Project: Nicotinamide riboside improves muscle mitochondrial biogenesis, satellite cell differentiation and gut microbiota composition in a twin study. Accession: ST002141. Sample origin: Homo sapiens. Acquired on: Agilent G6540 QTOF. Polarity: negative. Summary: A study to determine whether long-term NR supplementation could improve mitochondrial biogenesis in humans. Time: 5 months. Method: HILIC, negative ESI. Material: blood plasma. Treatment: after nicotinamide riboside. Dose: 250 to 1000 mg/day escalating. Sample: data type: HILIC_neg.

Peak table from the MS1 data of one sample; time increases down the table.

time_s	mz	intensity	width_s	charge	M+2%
607	340.998	9.7e2	9	-	-
607	552.998	9.6e2	39	-	-
607	338.991	8.2e2	4	-	-
608	406.990	9.1e2	9	-	-
609	318.985	1.1e3	28	-	-
609	460.998	8.6e2	10	-	-
609	440.995	8.4e2	8	-	-
610	314.990	9.2e2	3	-	-
611	564.998	8.9e2	5	-	-
611	376.988	8.2e2	18	-	-
611	474.988	8.1e2	10	-	-
611	356.994	1.1e3	16	-	-
611	612.994	8.8e2	12	-	-
611	611.008	8.4e2	10	-	-
611	498.998	8.2e2	34	-	-
611	274.995	8.2e2	16	-	-
611	633.004	8.1e2	3	-	-
611	736.998	8.1e2	21	-	-
612	346.995	8.9e2	34	-	-
612	391.003	8.4e2	4	-	-
612	230.987	1.0e3	15	-	-
612	344.986	9.1e2	24	-	-
612	432.997	8.5e2	23	-	-
614	568.996	1.1e3	7	-	-
614	519.004	9.2e2	7	-	-
614	490.998	8.8e2	19	-	-
614	420.994	8.7e2	9	-	-
614	705.006	8.7e2	6	-	-
614	487.003	8.6e2	11	-	-
615	456.996	8.6e2	20	-	-
616	547.001	8.2e2	21	-	-
617	180.974	9.8e2	13	-	-
617	563.001	8.3e2	24	-	-
617	422.996	8.2e2	24	-	-
617	440.998	9.7e2	17	-	-
618	372.997	8.6e2	10	-	-
619	344.993	9.2e2	5	-	-
619	483.005	8.3e2	2	-	-
619	449.000	8.2e2	28	-	-
620	418.991	8.5e2	23	-	-
620	180.988	8.3e2	29	-	-
620	350.992	1.0e3	10	-	-
620	626.997	9.4e2	6	-	-
622	416.996	1.0e3	10	-	-
622	226.994	9.3e2	23	-	-
622	470.993	9.4e2	18	-	-
622	259.000	8.9e2	23	-	-
622	276.996	8.3e2	6	-	-
622	701.004	8.2e2	13	-	-
623	514.995	8.6e2	15	-	-
623	314.992	8.5e2	18	-	-
623	486.996	8.3e2	9	-	-
623	390.998	9.5e2	28	-	-
623	434.995	9.3e2	43	-	-
624	550.997	9.0e2	22	-	-
624	482.992	8.4e2	4	-	-
624	306.995	8.1e2	4	-	-
625	452.995	1.1e3	18	-	-
625	654.996	8.1e2	11	-	-
626	606.993	8.6e2	13	-	-
626	384.994	8.4e2	15	-	-
626	416.999	9.5e2	3	-	-
626	406.995	9.3e2	9	-	-
626	418.987	8.0e2	4	-	-
627	504.999	8.7e2	9	-	-
627	615.000	8.1e2	26	-	-
628	498.998	8.3e2	8	-	-
629	408.993	9.8e2	39	-	-
629	490.996	9.3e2	23	-	-
629	392.988	9.0e2	18	-	-
629	446.988	8.2e2	5	-	-
630	300.996	1.0e3	19	-	-
630	348.992	8.1e2	12	-	-
631	356.996	9.7e2	34	-	-
631	440.995	8.1e2	17	-	-
632	488.996	8.2e2	10	-	-
633	450.996	9.0e2	20	-	-
633	590.996	8.2e2	10	-	-
633	406.994	1.1e3	11	-	-
633	610.998	9.1e2	10	-	-
633	154.974	8.4e2	13	-	-
634	500.994	8.8e2	7	-	-
634	565.002	8.6e2	5	-	-
634	320.994	8.2e2	4	-	-
634	288.992	8.2e2	18	-	-
634	416.996	9.9e2	15	-	-
634	647.003	8.6e2	13	-	-
635	374.990	9.5e2	26	-	-
635	522.998	8.8e2	24	-	-
636	180.988	1.1e3	24	-	-
636	376.989	1.0e3	20	-	-
636	506.994	9.5e2	15	-	-
636	344.986	8.7e2	13	-	-
637	501.000	9.1e2	11	-	-
637	547.006	9.5e2	12	-	-
637	554.994	9.0e2	7	-	-
637	230.988	8.5e2	12	-	-
638	601.001	9.0e2	14	-	-
639	356.990	9.5e2	4	-	-
639	242.990	8.7e2	9	-	-
640	470.993	8.6e2	6	-	-
640	362.992	8.2e2	4	-	-
640	400.996	9.8e2	13	-	-
644	474.989	8.2e2	5	-	-
645	318.987	8.3e2	9	-	-
645	464.999	9.2e2	9	-	-
645	661.005	8.3e2	7	-	-
647	350.990	1.1e3	7	-	-
647	573.001	1.0e3	18	-	-
647	417.000	9.8e2	11	-	-
647	436.994	9.0e2	10	-	-
648	538.996	8.6e2	7	-	-
648	544.989	8.6e2	6	-	-
648	336.995	8.5e2	6	-	-
648	394.992	1.1e3	8	-	-
648	476.991	1.1e3	7	-	-
648	526.998	8.9e2	12	-	-
649	406.990	8.8e2	5	-	-
649	446.995	8.2e2	10	-	-
650	368.993	9.4e2	6	-	-
650	346.993	9.1e2	9	-	-
650	576.999	8.3e2	4	-	-
651	426.990	1.0e3	15	-	-
651	602.991	1.0e3	6	-	-
651	753.007	8.9e2	7	-	-
651	755.007	8.5e2	6	-	-
651	508.995	8.3e2	10	-	-
651	242.987	8.4e2	9	-	-
652	438.991	9.0e2	5	-	-
652	572.993	8.9e2	5	-	-
653	370.997	9.9e2	13	-	-
653	510.997	9.6e2	9	-	-
653	374.989	1.2e3	5	-	-
653	372.999	1.2e3	7	-	-
653	587.003	1.1e3	12	-	-
654	637.008	9.1e2	7	-	-
654	799.000	8.9e2	18	-	-
654	555.004	8.3e2	5	-	-
655	410.997	9.7e2	7	-	-
655	604.994	9.1e2	4	-	-
655	714.997	8.7e2	13	-	-
655	422.998	1.0e3	9	-	-
655	316.992	1.0e3	13	-	-
655	719.002	9.0e2	20	-	-
655	291.005	8.7e2	11	-	-
655	456.992	8.3e2	15	-	-
656	296.996	1.1e3	14	-	-
656	366.998	1.0e3	5	-	-
656	421.000	9.0e2	21	-	-
656	378.998	1.2e3	15	-	-
656	330.984	1.0e3	4	-	-
656	442.999	9.8e2	10	-	-
656	302.990	8.7e2	12	-	-
656	648.996	8.7e2	7	-	-
657	392.993	1.1e3	18	-	-
657	424.992	9.4e2	16	-	-
657	739.006	8.9e2	6	-	-
657	310.995	8.6e2	11	-	-
657	761.009	8.3e2	8	-	-
658	573.000	1.2e3	6	-	-
658	622.996	1.0e3	11	-	-
658	364.997	8.7e2	14	-	-
658	256.989	8.6e2	17	-	-
658	685.007	8.3e2	5	-	-
658	362.990	1.2e3	8	-	-
658	284.993	9.5e2	15	-	-
658	447.000	9.3e2	9	-	-
658	721.004	8.3e2	4	-	-
658	624.994	8.1e2	14	-	-
659	456.997	1.2e3	12	-	-
659	466.996	1.1e3	15	-	-
659	306.993	9.4e2	12	-	-
659	678.999	8.7e2	17	-	-
659	767.008	8.4e2	10	-	-
659	471.003	1.3e3	4	-	-
659	715.006	1.2e3	7	-	-
659	527.000	1.2e3	10	-	-
659	482.997	1.2e3	15	-	-
659	745.002	1.1e3	12	-	-
659	688.998	1.1e3	15	-	-
659	352.991	1.0e3	13	-	-
659	332.998	1.0e3	9	-	-
659	328.994	1.0e3	5	-	-
659	274.995	9.8e2	15	-	-
659	865.009	8.4e2	10	-	-
660	340.999	1.3e3	10	-	-
660	480.995	1.2e3	12	-	-
660	474.994	1.1e3	20	-	-
660	600.999	1.1e3	30	-	-
660	606.998	1.1e3	17	-	-
660	644.998	1.0e3	14	-	-
660	801.001	9.0e2	13	-	-
660	771.000	8.2e2	23	-	-
661	661.002	1.3e3	15	-	-
661	729.000	1.2e3	10	-	-
661	388.991	1.2e3	9	-	-
661	416.997	1.2e3	20	-	-
661	426.995	1.1e3	4	-	-
661	568.997	1.1e3	17	-	-
661	556.998	1.1e3	15	-	-
